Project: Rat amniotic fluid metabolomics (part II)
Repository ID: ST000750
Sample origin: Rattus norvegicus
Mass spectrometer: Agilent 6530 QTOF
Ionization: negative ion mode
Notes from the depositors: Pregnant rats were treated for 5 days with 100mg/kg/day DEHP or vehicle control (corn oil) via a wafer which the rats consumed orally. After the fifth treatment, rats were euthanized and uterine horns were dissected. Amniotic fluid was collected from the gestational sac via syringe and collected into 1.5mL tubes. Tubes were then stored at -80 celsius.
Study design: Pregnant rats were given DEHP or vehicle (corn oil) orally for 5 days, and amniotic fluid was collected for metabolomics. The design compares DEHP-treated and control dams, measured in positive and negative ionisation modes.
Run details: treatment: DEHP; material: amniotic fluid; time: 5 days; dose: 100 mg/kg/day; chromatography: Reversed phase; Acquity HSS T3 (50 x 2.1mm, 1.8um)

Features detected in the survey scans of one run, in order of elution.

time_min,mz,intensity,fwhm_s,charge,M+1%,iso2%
6.53,338.089,1.2e3,6,-,-,-
6.55,189.045,9.5e2,6,-,-,-
6.58,130.962,1.0e3,7,-,-,-
6.60,283.133,2.6e3,8,-,-,-
6.60,381.110,1.7e3,7,1,30,39
6.62,413.122,3.2e3,7,1,22,-
6.62,403.094,1.4e3,6,-,-,-
6.63,310.931,1.9e3,91,-,-,-
6.66,130.965,1.0e3,3,-,-,-
6.69,283.084,1.6e3,7,-,-,-
6.69,273.092,1.1e3,7,-,-,-
6.69,130.962,9.9e2,6,-,-,-
6.74,235.925,9.7e2,26,-,-,-
6.76,207.051,9.1e2,25,-,-,-
6.79,215.032,1.1e3,46,-,-,-
6.81,172.098,2.4e3,6,-,-,-
6.83,378.919,1.0e3,21,-,-,-
6.83,222.023,9.4e2,4,-,-,-
6.91,192.066,2.1e3,6,-,-,-
6.92,256.955,9.9e2,22,-,-,-
6.93,197.023,1.2e3,19,-,-,-
6.93,300.904,1.1e3,9,-,-,-
6.94,378.915,9.8e2,5,-,-,-
6.99,300.901,9.8e2,13,-,-,-
7.00,138.020,1.5e3,5,-,-,-
7.04,233.043,2.2e3,6,-,-,-
7.05,223.013,9.9e2,6,-,-,-
7.18,197.023,1.0e3,8,-,-,-
7.19,130.963,1.5e3,103,-,-,-
7.20,161.047,1.2e3,15,-,-,-
7.22,378.918,1.0e3,30,-,-,-
7.23,191.021,1.1e3,21,-,-,-
7.26,304.914,1.8e3,136,-,-,-
7.28,248.962,1.8e3,46,-,-,-
7.31,256.953,1.0e3,21,-,-,-
7.33,197.023,1.0e3,27,-,-,-
7.39,207.931,1.2e3,25,-,-,-
7.40,435.103,1.6e3,6,1,27,-
7.41,204.066,2.6e3,7,-,-,-
7.41,205.065,9.7e2,8,-,-,-
